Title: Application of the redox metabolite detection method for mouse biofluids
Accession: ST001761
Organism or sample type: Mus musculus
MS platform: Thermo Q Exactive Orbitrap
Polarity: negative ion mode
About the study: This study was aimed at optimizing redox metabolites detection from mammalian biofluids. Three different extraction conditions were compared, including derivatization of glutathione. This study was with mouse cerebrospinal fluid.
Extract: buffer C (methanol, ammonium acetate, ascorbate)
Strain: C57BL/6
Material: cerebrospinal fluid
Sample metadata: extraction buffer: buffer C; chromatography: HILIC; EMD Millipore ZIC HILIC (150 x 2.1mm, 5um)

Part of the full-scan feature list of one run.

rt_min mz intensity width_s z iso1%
10.87 408.031 3.0e4 7 - -
10.87 459.990 2.9e4 16 - -
10.87 233.078 2.4e4 7 - -
10.87 304.996 2.3e4 11 - -
10.87 313.066 2.3e4 7 - -
10.87 290.100 2.2e4 11 - -
10.87 668.027 1.9e4 9 - -
10.91 72.993 1.8e5 22 - -
10.91 135.037 1.5e5 22 - -
10.91 207.025 8.0e4 20 - -
10.91 135.072 7.2e4 20 - -
10.91 135.045 5.9e4 9 - -
10.91 86.001 5.3e4 11 - -
10.91 89.006 5.1e4 17 - -
10.91 78.959 4.2e4 77 - -
10.91 172.986 3.1e4 37 - -
10.91 161.026 3.1e4 17 - -
10.91 365.074 3.1e4 20 - -
10.91 496.957 2.7e4 26 - -
10.91 363.087 2.3e4 15 - -
10.91 227.129 2.3e4 12 - -
10.91 280.236 2.0e4 15 - -
10.93 682.992 5.3e4 32 - -
10.93 239.202 2.0e4 22 - -
10.95 100.040 1.6e5 113 - -
10.95 689.009 1.0e5 34 1 28
10.95 593.074 7.5e4 21 1 26
10.95 350.042 6.5e4 20 - -
10.95 438.995 5.7e4 19 - -
10.95 573.107 4.8e4 16 - -
10.95 248.983 4.7e4 4 - -
10.95 169.087 4.5e4 20 - -
10.95 135.012 4.1e4 20 - -
10.95 421.997 3.1e4 14 - -
10.95 352.042 2.8e4 24 - -
10.95 438.982 2.7e4 13 - -
10.95 277.145 2.7e4 9 - -
10.97 615.057 4.2e4 22 - -
10.98 667.026 6.9e4 31 - -
10.98 571.091 5.2e4 10 1 25
10.98 187.098 4.5e4 26 - -
10.98 228.205 4.5e4 26 - -
10.98 135.945 4.3e4 155 - -
10.98 199.036 4.1e4 15 - -
10.98 123.056 3.7e4 31 - -
10.98 93.019 3.6e4 9 - -
10.98 260.065 3.3e4 13 - -
10.98 481.987 2.9e4 22 - -
10.98 422.056 2.8e4 4 - -
10.98 473.170 2.8e4 13 - -
10.98 128.007 2.5e4 35 - -
10.98 98.967 2.4e4 13 - -
10.98 312.172 2.4e4 11 - -
10.98 825.095 2.1e4 9 - -
11.02 362.085 1.3e5 29 - -
11.02 595.089 8.6e4 18 1 27
11.02 437.007 7.5e4 23 - -
11.02 114.020 4.1e4 18 - -
11.02 194.082 3.8e4 18 - -
11.02 261.073 3.5e4 15 - -
11.02 123.902 3.2e4 13 - -
11.02 303.036 2.9e4 15 - -
11.02 167.038 2.8e4 11 - -
11.02 135.041 2.6e4 22 - -
11.02 225.186 2.5e4 11 - -
11.02 333.058 2.4e4 14 - -
11.02 166.015 2.3e4 24 - -
11.02 108.045 2.2e4 13 - -
11.02 224.028 2.2e4 10 - -
11.02 159.103 2.1e4 15 - -
11.02 275.052 2.0e4 11 - -
11.02 125.097 2.0e4 9 - -
11.02 212.075 2.0e4 9 - -
11.06 164.057 1.2e5 13 - -
11.06 244.971 3.8e4 33 - -
11.06 365.022 3.7e4 29 - -
11.06 326.961 3.5e4 25 - -
11.06 208.046 2.7e4 13 - -
11.06 466.987 2.3e4 35 - -
11.06 174.041 2.2e4 11 - -
11.08 367.089 2.7e4 12 - -
11.09 175.033 4.9e4 15 - -
11.09 135.043 3.5e4 9 - -
11.09 127.040 3.3e4 50 - -
11.09 111.045 3.0e4 105 - -
11.09 726.956 2.8e4 22 - -
11.09 385.050 2.5e4 20 - -
11.09 112.004 2.3e4 15 - -
11.11 394.966 2.4e4 6 - -
11.11 488.109 2.2e4 21 - -
11.13 335.073 1.2e5 18 1 15
11.13 365.034 6.4e4 33 - -
11.13 380.999 4.9e4 22 - -
11.13 346.042 2.5e4 31 - -
11.13 149.046 2.3e4 9 - -
11.13 157.051 2.2e4 46 - -
11.13 234.062 2.2e4 11 - -
11.13 732.971 2.0e4 11 - -
11.15 303.084 5.2e4 12 - -
11.17 239.004 1.1e5 43 - -
11.17 112.040 3.2e4 63 - -
11.17 96.985 2.7e4 66 - -
11.17 475.969 2.1e4 12 - -
11.17 565.078 1.9e4 4 - -
11.17 315.031 1.9e4 18 - -
11.20 201.052 6.9e4 18 - -
11.20 93.019 4.1e4 7 - -
11.20 302.052 3.5e4 20 - -
11.20 92.025 2.9e4 74 - -
11.20 254.989 2.8e4 32 - -
11.20 496.947 2.2e4 14 - -
11.20 146.046 2.1e4 42 - -
11.20 97.030 2.0e4 26 - -
11.20 220.046 2.0e4 13 - -
11.22 293.049 4.7e4 25 - -
11.22 260.041 3.3e4 15 - -
11.24 278.052 3.3e4 14 - -
11.24 238.007 2.9e4 37 - -
11.24 159.103 2.7e4 18 - -
11.24 153.031 2.6e4 68 - -
11.24 152.989 2.4e4 22 - -
11.24 285.073 2.3e4 13 - -
11.24 172.025 2.2e4 44 - -
11.24 187.061 2.0e4 28 - -
11.26 387.016 6.4e4 28 - -
11.26 241.012 2.0e4 11 - -
11.28 206.031 7.5e4 20 - -
11.28 284.954 6.2e4 26 - -
11.28 134.046 4.7e4 18 - -
11.28 169.087 4.6e4 50 - -
11.28 184.986 4.3e4 15 - -
11.28 250.978 4.1e4 30 - -
11.28 259.022 3.8e4 14 - -
11.28 135.056 3.1e4 18 - -
11.28 223.134 2.7e4 18 - -
11.28 91.040 2.7e4 37 - -
11.28 123.009 2.5e4 31 - -
11.28 148.033 2.5e4 33 - -
11.28 165.997 2.4e4 46 - -
11.28 502.965 2.1e4 16 - -
11.28 105.056 1.9e4 22 - -
11.29 335.006 3.9e4 14 - -
11.31 151.040 1.6e5 24 - -
11.31 93.019 4.5e4 11 - -
11.31 425.081 3.5e4 12 - -
11.31 268.977 3.2e4 23 - -
11.31 348.956 2.4e4 23 - -
11.31 123.045 2.1e4 11 - -
11.31 233.191 2.1e4 31 - -
11.31 198.990 2.1e4 24 - -
11.35 206.989 1.2e5 26 - -
11.35 290.971 6.4e4 18 - -
11.35 149.009 5.8e4 28 - -
11.35 367.052 5.5e4 16 - -
11.35 404.028 4.5e4 15 - -
11.35 350.926 3.0e4 17 - -
11.35 125.061 2.6e4 24 - -
11.38 422.039 4.0e4 13 - -
11.38 250.948 2.7e4 10 - -
11.42 156.943 9.0e4 24 - -
11.42 122.968 5.3e4 24 - -
11.42 140.978 3.9e4 22 - -
11.42 446.106 2.8e4 12 - -
11.42 328.925 2.8e4 11 - -
11.42 359.074 2.4e4 18 - -
11.42 192.023 2.4e4 20 - -
11.42 357.056 2.2e4 12 - -
11.42 356.943 2.0e4 13 - -
11.46 188.940 4.8e4 15 - -
11.46 222.915 4.2e4 13 - -
11.46 268.989 3.7e4 25 - -
11.46 162.960 3.5e4 13 - -
11.46 228.932 3.4e4 12 - -
11.46 154.947 3.1e4 44 - -
11.46 258.921 2.5e4 11 - -
11.46 166.023 2.3e4 53 - -
11.46 465.089 2.1e4 26 - -
11.49 394.965 5.5e4 5 - -
11.49 384.067 3.7e4 14 - -
11.49 154.999 3.1e4 15 - -
11.49 278.999 2.8e4 10 - -
11.49 108.046 2.4e4 50 - -
11.49 206.950 2.3e4 13 - -
11.49 142.981 2.1e4 31 - -
11.49 362.956 2.0e4 7 - -
11.49 380.048 1.9e4 13 - -
11.51 287.002 3.4e4 12 - -
11.53 247.007 6.8e4 11 - -
11.53 126.020 5.1e4 28 - -
11.53 216.935 4.7e4 13 - -
11.53 284.922 2.0e4 11 - -
11.55 340.974 3.7e4 13 - -
11.57 265.020 1.2e5 15 - -
11.57 150.962 1.2e5 13 - -
11.57 381.079 8.0e4 22 1 21
11.57 238.912 4.6e4 19 - -
11.57 334.925 4.6e4 15 - -
11.57 298.047 3.4e4 7 - -
11.57 281.015 3.4e4 24 - -
11.57 135.056 2.4e4 66 - -
